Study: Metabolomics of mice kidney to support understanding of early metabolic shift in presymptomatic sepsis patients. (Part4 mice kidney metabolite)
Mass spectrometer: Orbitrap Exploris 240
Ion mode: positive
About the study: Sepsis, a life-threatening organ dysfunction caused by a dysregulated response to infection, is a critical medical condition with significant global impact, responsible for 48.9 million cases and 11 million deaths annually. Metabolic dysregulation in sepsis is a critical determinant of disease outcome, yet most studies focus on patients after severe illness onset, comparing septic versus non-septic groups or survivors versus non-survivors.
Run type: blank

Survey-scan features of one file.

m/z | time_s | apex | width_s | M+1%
319.284 | 841 | 5.8e4 | 4 | -
503.822 | 842 | 4.1e5 | 3 | -
452.395 | 842 | 3.0e5 | 7 | 25
507.794 | 842 | 2.1e5 | 3 | -
517.779 | 842 | 8.7e4 | 10 | -
633.281 | 842 | 7.8e4 | 38 | -
150.112 | 842 | 7.0e4 | 35 | -
163.075 | 842 | 6.3e4 | 19 | -
103.075 | 842 | 6.0e4 | 11 | -
113.096 | 843 | 8.0e4 | 18 | -
237.221 | 843 | 6.8e4 | 22 | -
653.407 | 843 | 6.3e4 | 8 | -
213.160 | 843 | 6.2e4 | 16 | -
135.102 | 843 | 6.2e4 | 3 | -
303.289 | 844 | 2.5e5 | 8 | -
320.316 | 844 | 9.8e4 | 5 | -
503.799 | 844 | 5.9e4 | 10 | -
518.369 | 845 | 1.0e5 | 8 | -
528.768 | 845 | 6.3e4 | 15 | -
408.368 | 845 | 2.0e5 | 9 | -
391.342 | 845 | 9.1e4 | 5 | -
207.159 | 845 | 7.1e4 | 4 | -
177.956 | 845 | 5.7e4 | 9 | -
394.352 | 846 | 8.0e4 | 28 | -
440.869 | 846 | 8.0e4 | 26 | -
144.983 | 846 | 7.7e4 | 6 | -
215.126 | 846 | 7.0e4 | 40 | -
278.246 | 846 | 6.3e4 | 9 | -
326.147 | 846 | 6.1e4 | 16 | -
192.008 | 846 | 5.3e4 | 6 | -
440.268 | 846 | 5.2e4 | 4 | -
347.316 | 847 | 1.4e5 | 8 | -
671.236 | 847 | 8.6e4 | 31 | -
237.185 | 847 | 7.0e4 | 14 | -
73.969 | 847 | 6.5e4 | 11 | -
364.342 | 847 | 1.5e5 | 7 | -
297.279 | 847 | 1.4e5 | 11 | -
587.868 | 847 | 9.6e4 | 11 | -
136.990 | 847 | 8.1e4 | 22 | -
760.464 | 847 | 6.9e4 | 40 | -
570.458 | 847 | 6.5e4 | 10 | -
210.110 | 847 | 5.8e4 | 7 | -
477.301 | 848 | 1.1e5 | 25 | -
347.126 | 848 | 7.6e4 | 34 | -
350.947 | 848 | 7.1e4 | 14 | -
119.085 | 848 | 6.4e4 | 14 | -
446.802 | 848 | 6.0e4 | 20 | -
337.932 | 848 | 5.9e4 | 16 | -
187.133 | 848 | 5.8e4 | 15 | -
308.280 | 848 | 4.8e4 | 4 | -
469.296 | 849 | 8.0e4 | 32 | -
153.127 | 849 | 7.6e4 | 9 | -
524.416 | 849 | 6.8e4 | 8 | -
420.405 | 849 | 6.5e4 | 14 | -
609.380 | 849 | 9.9e4 | 49 | -
489.315 | 849 | 7.0e4 | 4 | -
768.591 | 850 | 1.1e5 | 100 | -
142.123 | 850 | 6.8e4 | 6 | -
513.416 | 850 | 4.9e4 | 5 | -
543.842 | 851 | 8.9e4 | 59 | -
701.410 | 851 | 7.6e4 | 22 | -
172.170 | 851 | 7.4e4 | 30 | -
279.232 | 851 | 7.0e4 | 54 | -
127.075 | 851 | 6.8e4 | 11 | -
631.393 | 851 | 6.8e4 | 24 | -
158.118 | 851 | 6.2e4 | 9 | -
157.085 | 851 | 6.0e4 | 5 | -
526.432 | 851 | 9.0e4 | 48 | -
337.272 | 851 | 9.0e4 | 61 | -
600.698 | 851 | 6.6e4 | 14 | -
684.204 | 851 | 6.2e4 | 10 | -
106.086 | 851 | 5.7e4 | 12 | -
655.262 | 852 | 1.9e5 | 37 | -
181.987 | 852 | 1.0e5 | 13 | -
185.154 | 852 | 7.2e4 | 20 | -
439.380 | 852 | 6.6e4 | 11 | -
448.350 | 852 | 6.6e4 | 28 | -
244.227 | 852 | 5.4e4 | 5 | -
135.102 | 853 | 5.9e4 | 15 | -
241.142 | 853 | 5.6e4 | 9 | -
121.954 | 853 | 7.1e4 | 6 | -
199.133 | 853 | 6.1e4 | 9 | -
152.969 | 853 | 5.4e4 | 7 | -
554.410 | 854 | 8.7e4 | 28 | -
297.242 | 854 | 6.7e4 | 20 | -
207.159 | 854 | 6.3e4 | 7 | -
193.970 | 854 | 5.8e4 | 5 | -
532.711 | 854 | 5.7e4 | 7 | -
649.304 | 855 | 3.3e5 | 43 | -
129.048 | 855 | 5.4e4 | 6 | -
431.777 | 855 | 5.2e4 | 7 | -
225.111 | 855 | 5.0e4 | 5 | -
296.899 | 855 | 6.6e4 | 26 | -
168.102 | 855 | 5.7e4 | 8 | -
202.144 | 855 | 5.5e4 | 5 | -
287.149 | 856 | 8.9e4 | 57 | -
650.307 | 857 | 9.8e4 | 51 | -
924.662 | 857 | 6.7e4 | 7 | -
549.455 | 857 | 5.9e4 | 17 | -
191.143 | 857 | 5.6e4 | 5 | -
